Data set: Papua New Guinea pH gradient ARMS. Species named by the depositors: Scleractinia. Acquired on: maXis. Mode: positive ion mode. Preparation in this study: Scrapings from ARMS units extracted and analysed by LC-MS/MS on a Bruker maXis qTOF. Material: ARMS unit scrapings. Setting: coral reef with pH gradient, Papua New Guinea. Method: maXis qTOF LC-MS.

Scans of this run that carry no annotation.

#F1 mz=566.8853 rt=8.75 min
S [over 25%] | 226.9483, 158.9629
M [5 to 25%] | 549.0863, 431.1543, 321.1257, 235.1234, 487.1646, 565.3358, 429.2761, 228.9478, 244.9186, 347.0057, 279.2057
W [up to 5%] | 336.9365

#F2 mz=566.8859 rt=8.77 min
S [over 25%] | 226.9490, 158.9637
M [5 to 25%] | 497.8206, 90.9754, 132.9871, 228.9506, 175.1514, 294.9319, 99.0808, 362.9171, 537.2159, 393.3054, 134.9985, 420.8594

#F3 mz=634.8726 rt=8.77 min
S [over 25%] | 226.9494
M [5 to 25%] | 632.4489, 184.0704, 158.9639, 227.9566, 181.1198, 306.2475, 362.9190, 301.1388, 394.3441, 632.4865, 280.1768, 363.9225, 411.1782

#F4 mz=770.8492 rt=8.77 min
S [over 25%] | 226.9500, 362.9260, 430.9128
M [5 to 25%] | 158.9657, 404.9200, 768.5541, 216.9200, 200.9682, 434.0798, 294.9366, 532.8840, 434.2457, 681.7912, 213.0564

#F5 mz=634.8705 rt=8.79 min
S [over 25%] | 226.9514, 362.9249, 158.9619
M [5 to 25%] | 436.4993, 227.9535, 104.1069, 381.3231, 125.0054, 593.0734, 184.0752, 321.0628, 632.4724, 450.4173, 302.1709

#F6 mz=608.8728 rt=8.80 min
S [over 25%] | 200.9538
M [5 to 25%] | 226.9430, 336.9247, 195.0078, 243.9426, 577.4023, 576.9008, 242.9396, 341.2397, 207.1071, 201.9498, 393.1975, 452.2100, 451.2681

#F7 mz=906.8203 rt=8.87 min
S [over 25%] | 226.9530, 498.8951, 430.9150
M [5 to 25%] | 566.8737, 770.9008, 500.9264, 362.9144, 634.8908, 550.8276, 738.5518, 431.9236, 499.8936, 158.9615, 472.9067

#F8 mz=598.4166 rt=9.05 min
S [over 25%] | 555.3773, 176.9898, 537.3710, 226.9496, 158.9653, 482.8117
M [5 to 25%] | 239.9509, 195.0100, 556.4738, 557.3802, 220.0338, 294.9409, 556.3867, 145.9984

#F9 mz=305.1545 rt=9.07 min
S [over 25%] | 305.1571
M [5 to 25%] | 124.0767
W [up to 5%] | 208.0327

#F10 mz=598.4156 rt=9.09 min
S [over 25%] | 555.3766, 556.3768, 598.4217, 200.9552
M [5 to 25%] | 557.4055, 226.9509, 158.9610, 327.1169, 407.8817, 260.9131, 537.3749, 173.0776, 221.0557, 530.5137

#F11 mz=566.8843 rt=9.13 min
S [over 25%] | 226.9525, 158.9628
M [5 to 25%] | 181.1106, 119.0853, 476.3476, 219.1700, 205.1559, 169.1034, 227.1494, 117.0741, 316.2178, 323.2389, 498.8468, 209.1287

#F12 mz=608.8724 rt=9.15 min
S [over 25%] | 200.9530, 336.9272
M [5 to 25%] | 339.1141, 272.1293, 456.8523, 158.9648, 411.3146, 310.9347, 553.3646, 184.0713, 132.9606, 375.9406, 274.1884, 271.1289
